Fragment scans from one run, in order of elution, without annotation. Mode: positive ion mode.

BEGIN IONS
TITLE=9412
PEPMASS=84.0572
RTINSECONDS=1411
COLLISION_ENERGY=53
56.050 100
63.227 25
82.119 18
END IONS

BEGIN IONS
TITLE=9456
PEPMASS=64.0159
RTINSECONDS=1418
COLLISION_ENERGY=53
56.897 100
53.249 86
END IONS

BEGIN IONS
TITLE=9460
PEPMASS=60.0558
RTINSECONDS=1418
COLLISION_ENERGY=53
60.056 100
60.081 23
60.045 21
END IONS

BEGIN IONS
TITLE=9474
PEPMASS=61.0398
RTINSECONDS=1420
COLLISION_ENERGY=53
61.040 100
56.955 1
END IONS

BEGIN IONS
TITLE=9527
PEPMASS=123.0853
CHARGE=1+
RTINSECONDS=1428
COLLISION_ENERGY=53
96.045 100
80.050 93
77.091 56
57.901 45
63.024 43
67.076 36
82.085 36
END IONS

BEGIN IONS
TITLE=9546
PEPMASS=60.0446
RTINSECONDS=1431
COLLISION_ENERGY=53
60.056 100
60.081 23
60.045 22
END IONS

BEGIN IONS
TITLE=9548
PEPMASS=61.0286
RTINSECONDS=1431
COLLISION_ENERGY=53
61.040 100
61.084 1
END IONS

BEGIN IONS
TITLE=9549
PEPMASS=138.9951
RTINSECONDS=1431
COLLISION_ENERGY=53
124.752 100
114.630 98
90.972 92
72.937 91
86.843 89
52.688 87
51.647 74
59.014 70
END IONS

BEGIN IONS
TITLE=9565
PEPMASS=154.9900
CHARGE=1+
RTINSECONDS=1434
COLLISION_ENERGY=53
72.937 100
114.092 54
95.027 40
END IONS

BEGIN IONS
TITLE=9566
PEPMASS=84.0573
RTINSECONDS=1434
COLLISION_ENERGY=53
56.050 100
62.606 17
78.601 16
69.641 16
50.592 15
END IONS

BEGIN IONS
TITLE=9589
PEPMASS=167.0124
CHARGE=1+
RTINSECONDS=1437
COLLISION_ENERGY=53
126.019 100
125.015 59
152.220 45
120.004 41
82.379 40
75.643 36
END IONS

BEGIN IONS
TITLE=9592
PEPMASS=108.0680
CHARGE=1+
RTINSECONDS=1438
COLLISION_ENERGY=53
63.000 100
84.722 95
73.234 87
60.233 74
END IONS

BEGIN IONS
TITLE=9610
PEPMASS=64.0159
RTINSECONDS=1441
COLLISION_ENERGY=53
51.790 100
END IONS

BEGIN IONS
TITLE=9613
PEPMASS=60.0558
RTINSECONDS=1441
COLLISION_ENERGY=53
60.056 100
60.081 23
60.045 21
END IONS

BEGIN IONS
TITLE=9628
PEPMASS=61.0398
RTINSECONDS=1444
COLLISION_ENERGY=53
61.040 100
56.914 1
END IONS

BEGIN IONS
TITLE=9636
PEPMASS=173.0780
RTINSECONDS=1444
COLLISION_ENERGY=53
173.079 100
86.097 96
155.162 44
110.122 42
END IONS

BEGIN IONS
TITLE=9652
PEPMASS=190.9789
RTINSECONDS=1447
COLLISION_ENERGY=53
105.964 100
167.453 64
141.322 54
86.563 50
113.945 46
68.576 46
127.536 42
176.382 42
117.200 41
END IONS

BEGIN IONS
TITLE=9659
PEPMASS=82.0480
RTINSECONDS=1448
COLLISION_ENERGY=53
55.038 100
END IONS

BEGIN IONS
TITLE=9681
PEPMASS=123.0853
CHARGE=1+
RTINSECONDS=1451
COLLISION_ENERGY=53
96.045 100
80.049 68
112.689 29
88.396 29
89.460 29
87.799 27
52.854 25
55.906 24
61.496 24
END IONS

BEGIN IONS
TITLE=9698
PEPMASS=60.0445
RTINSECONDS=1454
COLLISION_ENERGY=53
60.056 100
60.081 24
60.045 21
END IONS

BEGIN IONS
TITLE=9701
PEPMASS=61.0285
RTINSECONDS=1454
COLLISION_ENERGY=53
61.040 100
61.084 1
END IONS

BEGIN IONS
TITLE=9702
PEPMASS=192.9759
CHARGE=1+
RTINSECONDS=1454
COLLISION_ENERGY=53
107.960 100
130.731 68
176.822 53
60.319 45
56.693 42
75.424 41
52.498 38
END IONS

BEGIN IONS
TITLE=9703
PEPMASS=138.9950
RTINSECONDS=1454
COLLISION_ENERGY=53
106.999 100
98.990 97
134.843 93
58.026 85
51.028 75
END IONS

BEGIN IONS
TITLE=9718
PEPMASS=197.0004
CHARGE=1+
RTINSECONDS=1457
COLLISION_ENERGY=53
72.937 100
90.948 26
70.958 22
78.951 13
END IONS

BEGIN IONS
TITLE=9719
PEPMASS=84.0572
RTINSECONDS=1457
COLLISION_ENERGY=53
56.050 100
67.055 22
END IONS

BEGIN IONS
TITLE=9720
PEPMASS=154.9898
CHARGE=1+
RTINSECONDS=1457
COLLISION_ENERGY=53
72.937 100
114.092 63
67.948 58
104.132 56
END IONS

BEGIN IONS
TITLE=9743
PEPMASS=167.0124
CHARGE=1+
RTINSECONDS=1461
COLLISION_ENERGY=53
126.019 100
122.109 54
71.877 46
59.031 35
END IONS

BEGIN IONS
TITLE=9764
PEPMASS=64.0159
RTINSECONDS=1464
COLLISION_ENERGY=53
60.721 100
61.947 87
57.989 82
52.087 77
END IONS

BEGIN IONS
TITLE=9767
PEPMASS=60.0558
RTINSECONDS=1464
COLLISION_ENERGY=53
60.056 100
60.081 26
60.045 22
END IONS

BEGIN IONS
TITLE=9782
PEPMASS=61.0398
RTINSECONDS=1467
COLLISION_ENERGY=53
61.040 100
61.085 2
END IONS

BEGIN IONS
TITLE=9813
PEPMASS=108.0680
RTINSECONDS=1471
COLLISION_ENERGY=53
65.974 100
57.335 95
END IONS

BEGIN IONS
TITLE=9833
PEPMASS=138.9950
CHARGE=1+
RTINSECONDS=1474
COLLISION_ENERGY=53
98.985 100
97.189 100
99.000 89
56.599 83
105.277 82
55.169 80
63.298 80
59.950 77
END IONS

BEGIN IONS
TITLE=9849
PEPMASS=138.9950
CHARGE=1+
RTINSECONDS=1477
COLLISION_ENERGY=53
106.586 100
127.478 99
72.481 84
68.930 81
52.789 81
72.729 74
68.797 74
62.268 71
53.931 69
END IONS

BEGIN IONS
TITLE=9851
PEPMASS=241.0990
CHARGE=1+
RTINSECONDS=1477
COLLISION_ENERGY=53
128.016 100
127.013 80
241.101 31
238.208 10
END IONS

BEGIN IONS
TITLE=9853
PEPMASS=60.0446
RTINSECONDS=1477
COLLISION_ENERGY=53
60.056 100
60.081 27
60.045 24
END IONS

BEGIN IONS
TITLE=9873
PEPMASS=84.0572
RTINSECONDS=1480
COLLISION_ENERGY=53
56.050 100
81.995 20
END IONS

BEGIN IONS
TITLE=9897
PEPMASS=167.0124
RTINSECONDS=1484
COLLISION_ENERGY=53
126.019 100
147.271 65
102.957 62
80.663 55
95.120 55
83.619 54
74.728 52
74.592 49
END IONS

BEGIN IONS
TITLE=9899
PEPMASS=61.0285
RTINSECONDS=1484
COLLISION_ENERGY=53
61.040 100
61.085 1
END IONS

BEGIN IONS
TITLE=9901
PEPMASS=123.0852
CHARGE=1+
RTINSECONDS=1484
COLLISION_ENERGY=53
80.050 100
96.045 86
106.066 33
87.929 28
END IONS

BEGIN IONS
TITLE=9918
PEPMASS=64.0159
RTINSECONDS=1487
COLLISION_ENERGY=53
58.225 100
END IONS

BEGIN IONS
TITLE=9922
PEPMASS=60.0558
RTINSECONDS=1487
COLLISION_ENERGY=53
60.056 100
60.081 28
60.045 26
END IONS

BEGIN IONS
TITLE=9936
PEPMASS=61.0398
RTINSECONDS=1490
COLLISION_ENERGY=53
61.040 100
61.084 1
END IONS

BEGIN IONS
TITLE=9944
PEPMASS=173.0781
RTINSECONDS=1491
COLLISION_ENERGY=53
86.097 100
69.070 72
79.134 65
149.140 64
96.655 58
162.767 57
97.335 54
55.544 52
56.265 52
END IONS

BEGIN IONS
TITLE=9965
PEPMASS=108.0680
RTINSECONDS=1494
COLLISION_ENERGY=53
97.239 100
103.701 99
50.697 95
END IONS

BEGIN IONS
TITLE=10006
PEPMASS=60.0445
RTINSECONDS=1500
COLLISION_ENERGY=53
60.056 100
60.081 31
60.045 29
END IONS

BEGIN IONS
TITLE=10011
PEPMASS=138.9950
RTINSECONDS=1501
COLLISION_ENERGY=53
81.493 100
84.632 100
119.126 84
64.603 80
65.849 80
53.306 75
53.186 70
END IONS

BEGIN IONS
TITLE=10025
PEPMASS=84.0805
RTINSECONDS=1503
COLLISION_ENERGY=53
84.081 100
56.050 52
END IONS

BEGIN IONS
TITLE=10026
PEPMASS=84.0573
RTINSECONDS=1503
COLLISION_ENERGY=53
56.050 100
80.030 30
END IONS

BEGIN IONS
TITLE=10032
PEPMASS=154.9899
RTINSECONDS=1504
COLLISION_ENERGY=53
114.092 100
87.639 61
83.769 59
51.563 56
64.503 55
50.559 51
END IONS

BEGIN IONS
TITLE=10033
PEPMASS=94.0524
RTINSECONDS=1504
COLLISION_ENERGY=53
74.894 100
78.343 85
61.107 85
53.332 80
64.797 78
END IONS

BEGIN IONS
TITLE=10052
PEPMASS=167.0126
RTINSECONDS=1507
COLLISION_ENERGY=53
126.019 100
89.020 53
74.914 49
146.033 46
94.868 45
END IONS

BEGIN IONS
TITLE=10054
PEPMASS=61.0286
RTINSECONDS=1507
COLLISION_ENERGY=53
61.040 100
61.085 2
END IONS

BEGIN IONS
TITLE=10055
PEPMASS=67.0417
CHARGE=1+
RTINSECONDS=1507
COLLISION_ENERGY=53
65.304 100
50.958 99
59.551 88
59.009 86
54.529 82
END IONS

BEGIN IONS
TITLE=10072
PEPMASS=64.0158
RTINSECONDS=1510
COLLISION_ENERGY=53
58.281 100
62.449 88
51.231 88
56.046 87
55.536 83
END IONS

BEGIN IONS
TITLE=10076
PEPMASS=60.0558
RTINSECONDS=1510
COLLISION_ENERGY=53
60.056 100
54.949 1
50.028 1
END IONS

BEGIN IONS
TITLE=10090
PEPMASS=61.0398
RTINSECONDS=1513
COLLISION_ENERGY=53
61.040 100
61.085 3
END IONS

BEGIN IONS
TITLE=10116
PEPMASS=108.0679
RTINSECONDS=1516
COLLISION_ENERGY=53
67.652 100
94.553 100
95.487 84
60.683 83
65.994 83
97.270 79
END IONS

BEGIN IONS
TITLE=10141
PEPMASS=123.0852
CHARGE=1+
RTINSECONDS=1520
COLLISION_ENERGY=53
80.050 100
96.045 72
55.686 56
74.534 53
53.278 50
51.009 46
END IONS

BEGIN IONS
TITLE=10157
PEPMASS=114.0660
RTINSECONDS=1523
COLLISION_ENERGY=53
114.067 100
60.970 11
END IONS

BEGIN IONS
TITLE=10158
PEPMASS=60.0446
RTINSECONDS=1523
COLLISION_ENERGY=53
60.056 100
60.081 30
60.045 24
END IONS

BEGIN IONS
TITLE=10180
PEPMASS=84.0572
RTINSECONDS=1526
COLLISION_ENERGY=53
56.050 100
74.097 27
END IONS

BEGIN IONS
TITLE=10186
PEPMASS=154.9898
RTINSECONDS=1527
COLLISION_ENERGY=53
91.951 100
72.937 79
114.092 75
END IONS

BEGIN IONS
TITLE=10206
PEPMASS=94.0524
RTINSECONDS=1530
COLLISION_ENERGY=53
54.034 100
91.391 65
79.674 64
82.510 63
68.882 62
70.680 61
71.471 59
END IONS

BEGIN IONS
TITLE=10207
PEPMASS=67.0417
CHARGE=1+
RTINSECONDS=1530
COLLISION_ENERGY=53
67.029 100
66.034 89
END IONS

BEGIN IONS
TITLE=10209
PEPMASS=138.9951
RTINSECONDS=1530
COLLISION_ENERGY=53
121.040 100
94.278 77
61.439 75
58.796 72
END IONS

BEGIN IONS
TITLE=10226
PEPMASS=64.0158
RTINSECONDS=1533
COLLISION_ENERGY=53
64.019 100
59.556 82
END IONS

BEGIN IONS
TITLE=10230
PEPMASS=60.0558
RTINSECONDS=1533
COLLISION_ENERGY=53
60.056 100
60.081 30
60.045 24
END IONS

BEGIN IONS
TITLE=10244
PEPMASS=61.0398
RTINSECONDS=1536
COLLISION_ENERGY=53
61.040 100
57.031 1
END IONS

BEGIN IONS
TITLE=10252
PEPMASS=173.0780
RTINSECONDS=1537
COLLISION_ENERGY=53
86.097 100
123.876 60
96.356 56
END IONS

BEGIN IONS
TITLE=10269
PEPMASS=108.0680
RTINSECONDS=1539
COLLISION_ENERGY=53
103.241 100
85.133 94
82.905 86
65.280 83
66.073 76
END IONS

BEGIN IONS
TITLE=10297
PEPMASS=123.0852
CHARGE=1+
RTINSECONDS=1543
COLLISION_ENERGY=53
96.044 100
80.050 79
91.900 44
95.944 42
66.885 39
END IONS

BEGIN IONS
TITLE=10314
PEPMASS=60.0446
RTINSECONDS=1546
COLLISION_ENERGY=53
60.045 100
55.023 2
END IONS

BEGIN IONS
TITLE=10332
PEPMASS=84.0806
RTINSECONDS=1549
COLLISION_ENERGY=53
84.081 100
56.050 36
END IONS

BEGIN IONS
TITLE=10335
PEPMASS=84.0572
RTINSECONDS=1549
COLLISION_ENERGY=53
56.050 100
80.727 24
59.251 18
END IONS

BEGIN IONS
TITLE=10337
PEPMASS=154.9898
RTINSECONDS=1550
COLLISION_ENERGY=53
114.092 100
131.270 88
61.142 84
END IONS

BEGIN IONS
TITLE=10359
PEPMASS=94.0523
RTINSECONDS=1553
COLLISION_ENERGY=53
54.034 100
58.045 76
56.232 66
END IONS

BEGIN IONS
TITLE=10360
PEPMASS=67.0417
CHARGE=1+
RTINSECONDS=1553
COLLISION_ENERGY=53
56.112 100
END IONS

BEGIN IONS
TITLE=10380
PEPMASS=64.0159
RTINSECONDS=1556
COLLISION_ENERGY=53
64.019 100
59.239 60
51.772 59
END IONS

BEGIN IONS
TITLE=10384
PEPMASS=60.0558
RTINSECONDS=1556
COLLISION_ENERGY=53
60.056 100
60.081 28
60.045 20
END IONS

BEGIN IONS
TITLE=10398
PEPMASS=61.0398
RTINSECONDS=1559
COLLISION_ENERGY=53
61.040 100
50.949 1
END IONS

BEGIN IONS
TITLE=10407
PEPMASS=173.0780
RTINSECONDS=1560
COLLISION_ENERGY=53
86.097 100
173.079 64
70.683 50
65.305 47
88.131 44
130.373 44
63.974 44
136.450 43
97.613 42
55.574 41
60.805 40
52.213 40
53.167 36
END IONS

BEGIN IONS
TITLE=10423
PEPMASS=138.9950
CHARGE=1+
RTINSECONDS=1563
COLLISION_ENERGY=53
129.681 100
58.342 98
107.986 85
54.684 69
END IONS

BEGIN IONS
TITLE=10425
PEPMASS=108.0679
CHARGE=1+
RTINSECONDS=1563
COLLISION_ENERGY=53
74.331 100
71.943 90
58.045 87
END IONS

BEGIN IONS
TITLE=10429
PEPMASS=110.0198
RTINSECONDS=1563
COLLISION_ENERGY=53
91.385 100
57.184 99
END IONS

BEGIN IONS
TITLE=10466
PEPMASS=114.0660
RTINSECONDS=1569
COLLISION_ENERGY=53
114.067 100
90.560 18
51.838 14
END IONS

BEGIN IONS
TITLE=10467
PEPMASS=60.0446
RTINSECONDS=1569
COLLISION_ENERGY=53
60.056 100
60.081 32
60.045 24
END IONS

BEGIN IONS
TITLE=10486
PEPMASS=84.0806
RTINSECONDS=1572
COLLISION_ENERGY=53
84.081 100
56.050 33
END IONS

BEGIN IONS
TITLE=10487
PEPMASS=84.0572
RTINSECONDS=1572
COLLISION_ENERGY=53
56.050 100
57.026 28
END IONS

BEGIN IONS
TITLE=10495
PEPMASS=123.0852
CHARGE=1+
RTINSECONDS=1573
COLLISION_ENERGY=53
96.045 100
80.050 71
112.949 52
53.930 51
68.041 46
END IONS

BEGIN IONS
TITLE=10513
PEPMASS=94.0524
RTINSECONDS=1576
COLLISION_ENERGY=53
54.034 100
71.080 74
67.106 63
68.656 59
55.985 58
END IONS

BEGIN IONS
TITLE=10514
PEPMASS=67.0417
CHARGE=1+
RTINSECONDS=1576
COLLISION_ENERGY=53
55.976 100
53.829 92
END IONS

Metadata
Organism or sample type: Rattus norvegicus
Mass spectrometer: Thermo Q Exactive Orbitrap
Treatment: fluoxetine
Time: 3 weeks treatment
Dose: 15 mg/kg/day
Material: serum
Health: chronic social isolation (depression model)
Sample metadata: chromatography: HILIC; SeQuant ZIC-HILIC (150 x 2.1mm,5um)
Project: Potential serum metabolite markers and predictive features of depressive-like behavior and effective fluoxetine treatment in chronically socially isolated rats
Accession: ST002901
